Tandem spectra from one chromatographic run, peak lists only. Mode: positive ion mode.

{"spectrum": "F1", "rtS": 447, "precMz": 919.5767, "peaks": [[123.0413,1.9],[195.0978,1.1],[197.0776,0.9],[209.0806,1.3],[237.1095,0.9],[863.5146,3.6],[916.6099,2.0],[917.4574,1.3],[917.6193,1.7],[919.5763,100.0]]}

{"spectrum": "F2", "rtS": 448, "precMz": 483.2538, "peaks": [[122.0957,100.0],[123.0408,74.3],[137.0556,35.4],[181.0820,71.5],[193.0838,32.8],[195.0982,34.1],[209.0788,52.6],[237.1094,66.5],[295.1501,41.0],[351.1837,33.2]]}

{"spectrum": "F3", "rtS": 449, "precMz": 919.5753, "peaks": [[123.0403,1.3],[137.0564,1.4],[197.0780,1.3],[255.1216,1.2],[863.5147,2.2],[864.5109,1.4],[915.5978,1.3],[916.6123,4.1],[917.6247,1.8],[919.5758,100.0]]}

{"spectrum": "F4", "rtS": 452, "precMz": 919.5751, "peaks": [[123.0417,4.0],[137.0563,4.4],[195.0989,3.0],[237.1066,3.9],[269.1389,3.4],[311.1489,3.1],[863.5202,4.3],[916.6198,11.0],[917.6120,9.6],[919.5744,100.0]]}

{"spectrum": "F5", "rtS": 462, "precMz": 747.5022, "peaks": [[123.0416,23.5],[137.0568,16.7],[251.0904,23.6],[255.1216,13.5],[269.1014,35.8],[329.1585,13.6],[687.4823,18.2],[744.5417,39.4],[745.5464,15.0],[747.5034,100.0]]}

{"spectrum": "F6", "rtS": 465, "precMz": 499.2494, "peaks": [[121.0591,26.8],[123.0411,100.0],[181.0818,56.9],[193.0822,28.4],[195.0979,54.8],[197.0780,26.6],[209.0769,31.9],[223.0964,35.2],[237.1077,35.4],[255.1199,42.9]]}

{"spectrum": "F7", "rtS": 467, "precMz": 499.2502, "peaks": [[122.0953,57.5],[123.0409,100.0],[137.0570,93.3],[181.0821,98.6],[183.0619,43.0],[195.0990,56.4],[197.0776,43.8],[223.0940,45.2],[237.1109,72.0],[255.1201,84.7]]}

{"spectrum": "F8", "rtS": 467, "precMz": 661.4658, "peaks": [[209.0786,9.9],[225.0750,28.1],[329.1551,9.1],[489.3197,13.4],[549.3373,9.6],[601.4454,19.6],[602.4468,9.2],[658.5031,14.3],[659.5103,11.3],[661.4658,100.0]]}

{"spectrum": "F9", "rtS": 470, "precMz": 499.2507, "peaks": [[122.0961,45.0],[123.0402,100.0],[137.0576,54.2],[181.0836,98.9],[195.0984,69.6],[197.0780,76.4],[209.0808,53.3],[237.1095,61.4],[255.1204,80.2],[499.2565,44.8]]}

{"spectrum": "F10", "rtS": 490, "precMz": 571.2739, "peaks": [[122.0957,32.3],[123.0412,100.0],[137.0566,50.6],[181.0826,65.2],[195.1008,54.0],[197.0792,40.3],[209.0779,51.0],[237.1105,37.9],[267.1230,45.6],[329.1587,53.3]]}

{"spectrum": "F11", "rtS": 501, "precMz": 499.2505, "peaks": [[123.0416,100.0],[137.0559,41.8],[179.0657,30.0],[181.0833,66.5],[195.0992,41.7],[237.1098,37.7],[253.1035,29.0],[255.1204,48.7],[295.1488,39.3],[309.1712,28.9]]}

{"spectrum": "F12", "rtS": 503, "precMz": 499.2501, "peaks": [[123.0407,100.0],[137.0563,35.8],[179.0671,38.3],[181.0835,54.9],[193.0822,34.6],[195.0993,65.9],[197.0774,31.0],[209.0786,32.8],[237.1081,38.3],[255.1187,33.6]]}

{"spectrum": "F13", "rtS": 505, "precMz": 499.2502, "peaks": [[122.0943,41.3],[123.0411,100.0],[137.0562,38.3],[181.0819,82.3],[195.0965,37.7],[209.0770,55.6],[237.1094,55.3],[253.1414,37.6],[255.1198,44.2],[295.1530,35.0]]}

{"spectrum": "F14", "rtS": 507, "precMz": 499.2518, "peaks": [[122.0951,41.7],[123.0419,100.0],[137.0570,48.7],[179.1047,40.0],[181.0839,63.7],[193.0820,44.8],[195.0969,53.4],[209.0776,42.3],[237.1082,54.5],[255.1200,66.9]]}

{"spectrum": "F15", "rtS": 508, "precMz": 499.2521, "peaks": [[122.0966,55.8],[123.0406,100.0],[137.0560,79.0],[181.0822,96.3],[195.1003,90.0],[197.0807,45.7],[237.1100,44.2],[255.1202,78.7],[295.1521,45.4],[309.1655,40.2]]}

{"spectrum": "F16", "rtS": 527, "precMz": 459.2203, "peaks": [[123.0422,35.3],[137.0572,16.8],[138.0641,11.0],[181.0827,16.9],[183.0641,13.5],[195.0978,12.9],[197.0776,11.7],[255.1219,24.5],[269.1356,10.1],[457.3495,100.0]]}

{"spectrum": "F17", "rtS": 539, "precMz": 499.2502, "peaks": [[123.0408,100.0],[137.0564,53.4],[181.0821,70.1],[193.0829,35.4],[195.0991,49.3],[197.0778,34.8],[209.0784,48.2],[223.0938,37.5],[237.1107,49.8],[255.1178,47.7]]}

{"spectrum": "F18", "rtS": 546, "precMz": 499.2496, "peaks": [[123.0407,100.0],[137.0563,49.3],[179.0670,42.2],[181.0833,86.2],[193.0833,41.0],[195.0982,44.1],[209.0788,41.1],[237.1101,61.2],[251.1254,39.1],[255.1192,66.6]]}

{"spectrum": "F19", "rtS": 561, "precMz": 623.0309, "peaks": [[393.9713,19.5],[413.9805,9.2],[415.9765,7.6],[455.9857,13.2],[475.9867,11.7],[477.9888,24.4],[540.0057,100.0],[541.0120,10.8],[558.0161,26.5],[623.0325,90.7]]}

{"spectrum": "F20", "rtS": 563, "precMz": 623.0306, "peaks": [[393.9698,14.3],[413.9813,5.9],[415.9693,9.5],[455.9847,11.9],[475.9923,18.2],[477.9890,31.0],[540.0071,85.6],[541.0004,6.9],[558.0158,25.3],[623.0315,100.0]]}

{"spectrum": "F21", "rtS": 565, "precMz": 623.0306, "peaks": [[393.9702,19.0],[413.9760,16.0],[415.9702,11.1],[455.9895,12.8],[475.9905,18.5],[477.9886,36.8],[540.0054,83.5],[541.0101,8.5],[558.0158,28.2],[623.0317,100.0]]}

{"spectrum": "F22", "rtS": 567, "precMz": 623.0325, "peaks": [[331.9551,12.1],[393.9707,14.0],[415.9700,8.4],[455.9911,16.1],[475.9934,18.2],[477.9872,33.8],[540.0060,84.0],[541.0075,10.9],[558.0159,21.9],[623.0326,100.0]]}

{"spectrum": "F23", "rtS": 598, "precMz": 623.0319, "peaks": [[393.9703,20.3],[413.9727,9.9],[455.9862,13.1],[457.9829,9.6],[475.9937,19.6],[477.9906,36.4],[540.0056,84.9],[541.0104,10.1],[558.0150,31.3],[623.0313,100.0]]}

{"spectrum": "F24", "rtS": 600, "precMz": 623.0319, "peaks": [[331.9543,9.2],[393.9707,18.5],[413.9763,11.4],[415.9726,10.6],[455.9871,11.8],[475.9946,17.5],[477.9874,28.1],[540.0057,73.7],[558.0164,27.7],[623.0317,100.0]]}

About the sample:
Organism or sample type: Westerdykella centenaria
Mass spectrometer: impact HD
Study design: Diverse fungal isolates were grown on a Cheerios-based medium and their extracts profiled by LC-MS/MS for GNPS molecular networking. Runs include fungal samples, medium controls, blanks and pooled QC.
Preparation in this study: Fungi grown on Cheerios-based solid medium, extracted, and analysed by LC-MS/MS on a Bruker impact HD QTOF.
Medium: Cheerios-based medium
Material: fungal culture extract
Dataset: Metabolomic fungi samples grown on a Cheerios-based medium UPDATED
